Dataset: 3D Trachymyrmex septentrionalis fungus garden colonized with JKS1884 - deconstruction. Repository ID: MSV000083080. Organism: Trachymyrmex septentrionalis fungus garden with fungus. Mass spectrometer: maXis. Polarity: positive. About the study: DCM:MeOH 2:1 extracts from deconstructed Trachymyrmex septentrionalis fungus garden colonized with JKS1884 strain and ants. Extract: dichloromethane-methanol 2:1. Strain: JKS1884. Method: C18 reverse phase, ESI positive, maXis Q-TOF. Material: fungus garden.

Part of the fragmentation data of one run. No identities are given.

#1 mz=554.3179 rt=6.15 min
102.056(13)
128.071(18)
215.138(6)
243.134(3)
257.112(100)
258.115(12)
342.201(7)
370.197(24)
371.198(4)

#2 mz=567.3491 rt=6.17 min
101.073(19)
114.093(14)
142.087(31)
197.128(7)
214.155(12)
228.132(4)
242.151(12)
256.131(11)
270.144(100)
271.148(16)
341.219(10)
355.233(3)
383.227(19)
384.229(6)
482.299(5)

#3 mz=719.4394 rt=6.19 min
102.056(5)
128.072(9)
187.134(7)
201.161(23)
215.175(6)
257.113(88)
258.116(9)
268.165(9)
270.143(10)
271.130(13)
324.226(14)
325.226(5)
328.186(5)
342.201(13)
353.217(25)
354.221(6)
356.186(7)
369.212(8)
370.197(100)
371.200(18)
384.209(11)
409.281(15)
410.279(8)
455.249(79)
456.250(25)
469.270(10)
631.413(60)
632.417(23)

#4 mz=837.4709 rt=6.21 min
102.057(4)
142.087(9)
257.113(7)
266.150(3)
271.129(100)
272.132(13)
284.160(13)
328.187(4)
356.217(13)
369.212(17)
370.199(8)
384.212(89)
385.215(16)
455.249(4)
469.265(55)
470.268(14)

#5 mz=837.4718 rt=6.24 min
142.087(11)
185.091(5)
257.113(9)
266.148(5)
271.128(100)
272.132(13)
284.158(11)
356.216(12)
369.213(14)
370.201(5)
384.210(73)
385.214(17)
386.218(3)
455.250(3)
469.263(47)
470.267(8)

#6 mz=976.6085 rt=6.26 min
142.087(4)
211.143(6)
271.129(45)
272.131(5)
298.213(5)
324.227(17)
325.230(3)
342.203(3)
356.218(8)
384.212(85)
385.217(18)
409.280(18)
410.287(4)
483.281(100)
484.284(26)
485.286(4)
568.335(61)
569.339(18)
570.344(4)

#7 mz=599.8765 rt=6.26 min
114.093(6)
142.087(17)
183.149(5)
201.160(53)
202.162(6)
211.145(5)
215.138(4)
215.175(9)
223.142(12)
243.133(7)
256.128(13)
257.113(3)
271.128(100)
272.129(10)
298.212(4)
324.229(10)
342.199(5)
356.216(11)
369.214(8)
370.199(3)
384.212(64)
385.216(14)
403.268(4)
409.278(5)
468.284(4)
483.280(39)
484.282(10)
568.338(9)

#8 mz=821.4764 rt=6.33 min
102.055(3)
142.087(10)
169.097(10)
257.113(18)
268.166(19)
269.166(5)
270.145(52)
271.128(100)
272.132(13)
273.137(3)
327.200(5)
328.184(4)
342.201(3)
353.218(16)
356.218(15)
367.233(3)
370.196(21)
383.228(37)
384.214(68)
385.216(16)
386.221(4)
455.248(8)
468.282(26)
469.267(54)
470.270(12)

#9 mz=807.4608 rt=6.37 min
102.056(4)
128.071(6)
169.097(5)
257.113(100)
258.116(11)
268.165(17)
342.201(17)
353.218(14)
354.221(3)
370.196(90)
371.199(19)
455.250(48)
456.252(12)

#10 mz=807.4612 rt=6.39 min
102.056(3)
128.071(9)
169.098(8)
257.113(100)
258.116(11)
259.116(3)
268.165(24)
269.165(4)
270.147(4)
342.200(14)
343.206(3)
353.216(13)
370.196(82)
371.199(15)
455.248(50)
456.253(14)
457.257(5)

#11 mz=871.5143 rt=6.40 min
256.129(40)
296.196(43)
297.197(12)
355.197(78)
356.201(30)
381.249(46)
382.250(18)
440.249(92)
441.251(26)
454.264(27)
455.270(16)
509.305(27)
510.314(11)
568.307(17)
626.424(100)
627.428(60)
628.433(12)
634.390(26)
635.383(13)
648.405(38)
649.405(16)
667.378(44)
668.381(20)
669.392(14)
738.419(24)
739.416(13)
823.467(33)
824.471(16)

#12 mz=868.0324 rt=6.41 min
256.129(29)
296.197(29)
355.197(49)
356.201(12)
369.212(8)
381.248(39)
382.251(8)
440.249(76)
441.252(19)
442.265(16)
454.267(26)
509.307(21)
510.309(6)
568.305(15)
581.365(7)
612.407(13)
626.423(100)
627.426(33)
628.424(7)
666.418(9)
667.378(52)
668.383(20)
669.391(12)
681.396(9)
738.416(21)
739.419(9)
823.467(29)
824.468(16)

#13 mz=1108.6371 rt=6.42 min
256.128(13)
313.187(3)
355.196(38)
356.198(7)
384.223(4)
440.249(97)
441.252(24)
442.255(5)
454.266(5)
568.306(21)
569.308(6)
667.376(100)
668.378(37)
669.381(7)
738.414(42)
739.417(17)
740.415(4)
823.468(47)
824.473(21)
825.474(7)
910.500(6)
911.495(4)
1005.577(4)
1108.639(14)

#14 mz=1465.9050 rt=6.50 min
136.077(1)
199.179(1)
279.173(1)
299.168(1)
319.218(1)
455.247(1)
468.281(1)
469.278(1)
469.312(1)
470.280(1)
549.367(1)
573.302(1)
582.366(1)
600.315(1)
691.374(1)
735.005(1)
739.379(1)
741.459(1)
756.440(1)
784.487(1)
835.504(1)
836.461(1)
978.547(1)
985.548(1)
1191.491(1)
1234.740(1)
1463.543(1)
1465.908(100)

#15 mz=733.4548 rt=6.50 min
102.058(4)
114.091(5)
142.087(15)
215.175(43)
216.178(10)
257.114(17)
268.164(6)
271.129(89)
272.132(17)
328.182(6)
342.200(5)
353.218(15)
354.219(4)
356.217(17)
370.195(23)
371.202(6)
384.212(89)
385.216(28)
386.213(4)
409.286(8)
455.249(22)
456.248(5)
469.265(100)
470.268(27)
471.268(6)
645.432(76)
646.434(29)
647.431(6)

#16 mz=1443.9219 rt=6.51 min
353.218(25)
354.221(4)
367.233(4)
384.212(8)
455.250(17)
456.251(4)
469.264(100)
470.270(23)
471.271(3)
736.426(6)
821.478(77)
822.480(37)
823.486(10)
1229.760(6)
1230.755(6)

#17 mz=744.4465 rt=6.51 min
215.173(33)
237.153(9)
257.111(19)
270.148(16)
271.130(36)
319.224(12)
341.200(7)
356.218(7)
383.230(24)
384.223(24)
385.217(9)
409.276(8)
410.283(9)
468.267(7)
469.261(42)
470.276(16)
471.278(7)
483.281(9)
484.289(8)
507.303(14)
603.540(9)
645.426(14)
646.435(7)
741.439(40)
741.943(20)
742.457(21)
742.945(7)
744.444(100)

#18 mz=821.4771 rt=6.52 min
102.056(4)
142.086(9)
169.098(7)
243.135(8)
257.111(13)
268.166(24)
270.144(5)
271.129(100)
272.129(14)
328.185(5)
353.216(12)
354.217(3)
356.218(11)
367.234(3)
370.194(11)
371.203(4)
383.230(3)
384.212(81)
385.214(20)
386.220(4)
455.249(5)
469.264(45)
470.268(17)

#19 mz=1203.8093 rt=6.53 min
270.145(12)
383.228(17)
384.228(4)
409.280(8)
496.313(35)
497.317(12)
567.349(5)
581.366(100)
582.366(37)
583.368(6)
989.639(6)
990.637(5)

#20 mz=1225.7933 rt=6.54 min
212.105(3)
257.118(3)
299.174(3)
341.213(4)
353.216(7)
358.213(3)
370.207(3)
384.207(5)
455.245(9)
460.214(3)
469.262(23)
470.265(4)
476.246(3)
481.238(3)
483.281(3)
484.285(3)
535.342(4)
542.328(3)
567.312(3)
568.316(3)
568.335(4)
569.339(3)
821.483(7)
822.477(3)
871.649(3)
1221.989(5)
1222.998(4)
1225.794(100)

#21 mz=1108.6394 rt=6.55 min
184.082(4)
240.097(6)
242.147(5)
256.129(5)
270.146(10)
355.199(7)
369.212(32)
370.210(17)
371.213(5)
440.248(9)
454.265(100)
455.265(18)
456.260(5)
582.327(12)
583.322(6)
667.377(79)
668.381(23)
681.392(6)
738.418(32)
739.419(19)
740.415(5)
823.467(39)
824.476(19)
825.473(5)
910.502(5)
911.528(4)
1005.571(4)
1108.626(7)

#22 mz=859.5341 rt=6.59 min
256.129(30)
296.196(33)
341.217(14)
355.197(64)
356.201(11)
381.249(49)
382.251(10)
426.270(27)
440.250(89)
441.250(20)
454.266(36)
455.265(9)
509.305(21)
510.312(10)
565.368(8)
568.308(13)
612.408(8)
626.423(100)
627.425(40)
628.425(12)
650.424(14)
667.377(64)
668.380(23)
738.418(23)
739.417(10)
806.511(7)
823.466(24)
824.469(11)

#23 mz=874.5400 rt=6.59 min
256.129(30)
296.198(21)
327.200(7)
355.197(59)
356.201(13)
369.214(11)
381.247(28)
440.252(11)
442.263(17)
454.265(100)
455.269(26)
509.307(13)
582.325(11)
626.425(68)
627.423(24)
648.407(21)
649.401(11)
666.415(10)
667.378(13)
668.386(6)
669.391(10)
681.392(36)
682.394(19)
737.457(6)
752.426(14)
822.510(7)
823.472(8)
837.485(18)

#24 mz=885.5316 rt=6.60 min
211.142(12)
229.156(10)
246.177(10)
256.127(31)
296.195(41)
355.200(42)
356.196(11)
369.215(14)
370.212(16)
381.246(15)
454.262(84)
455.277(14)
468.284(10)
582.320(19)
648.407(100)
649.411(26)
662.425(17)
668.374(10)
681.390(53)
682.398(20)
752.439(13)
753.432(11)
837.480(24)
838.486(12)
881.515(10)
882.026(18)
882.529(19)
883.026(11)

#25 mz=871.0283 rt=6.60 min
256.129(27)
270.144(15)
296.195(40)
355.196(57)
369.212(34)
381.250(30)
440.249(28)
442.266(14)
454.266(100)
455.267(33)
468.279(21)
509.306(18)
582.322(13)
612.409(17)
626.422(54)
627.422(25)
648.404(64)
649.411(26)
666.422(11)
667.380(35)
668.374(17)
681.392(23)
682.394(10)
738.410(18)
752.433(11)
823.463(17)
824.466(13)
837.476(10)

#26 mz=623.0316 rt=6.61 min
183.150(23)
211.144(43)
212.147(5)
215.177(12)
269.937(4)
289.944(6)
291.941(4)
324.228(57)
325.231(11)
331.952(11)
351.961(7)
353.956(4)
373.963(5)
393.971(21)
395.965(6)
409.279(22)
410.287(6)
413.978(14)
415.974(13)
455.988(17)
457.984(7)
475.994(23)
477.989(39)
478.992(5)
540.006(95)
541.010(10)
558.016(35)
623.033(100)

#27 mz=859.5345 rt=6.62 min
228.137(7)
256.130(26)
283.018(8)
296.196(34)
297.201(13)
355.197(65)
356.199(12)
381.248(45)
382.253(9)
426.272(19)
440.247(18)
454.267(100)
455.262(19)
509.306(17)
510.309(8)
582.333(14)
626.421(89)
627.428(37)
628.426(9)
639.381(11)
640.396(7)
650.423(11)
667.377(41)
668.384(13)
738.412(19)
739.415(8)
823.478(17)
824.475(9)

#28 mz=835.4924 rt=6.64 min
102.058(5)
142.084(20)
143.092(4)
169.096(7)
170.100(3)
184.072(3)
268.161(5)
271.128(100)
272.132(21)
282.181(26)
328.184(8)
339.232(4)
340.317(4)
356.218(18)
367.235(17)
369.249(4)
384.213(85)
385.181(4)
385.217(24)
398.225(19)
399.234(3)
467.316(6)
469.264(44)
470.274(10)
483.286(5)
575.500(10)
576.517(4)
577.509(4)

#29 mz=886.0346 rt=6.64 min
246.181(24)
256.125(26)
296.195(34)
355.193(28)
369.211(53)
377.320(22)
440.248(33)
454.265(96)
455.269(27)
468.280(18)
468.320(12)
531.286(11)
544.362(14)
582.323(13)
588.336(15)
627.426(11)
634.387(23)
648.406(100)
649.406(50)
662.419(19)
663.436(12)
667.368(16)
681.394(54)
682.395(15)
752.430(22)
753.446(16)
837.481(14)
838.487(14)

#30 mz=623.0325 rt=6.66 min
211.145(7)
269.934(5)
287.946(4)
289.944(6)
290.928(4)
291.937(4)
296.195(4)
324.229(5)
329.957(5)
331.952(10)
333.949(5)
351.961(8)
353.955(5)
373.963(4)
393.969(21)
395.967(4)
413.975(19)
415.973(13)
455.987(18)
457.983(7)
475.993(23)
477.989(38)
478.987(6)
540.006(100)
541.009(12)
558.016(36)
559.019(5)
623.033(100)
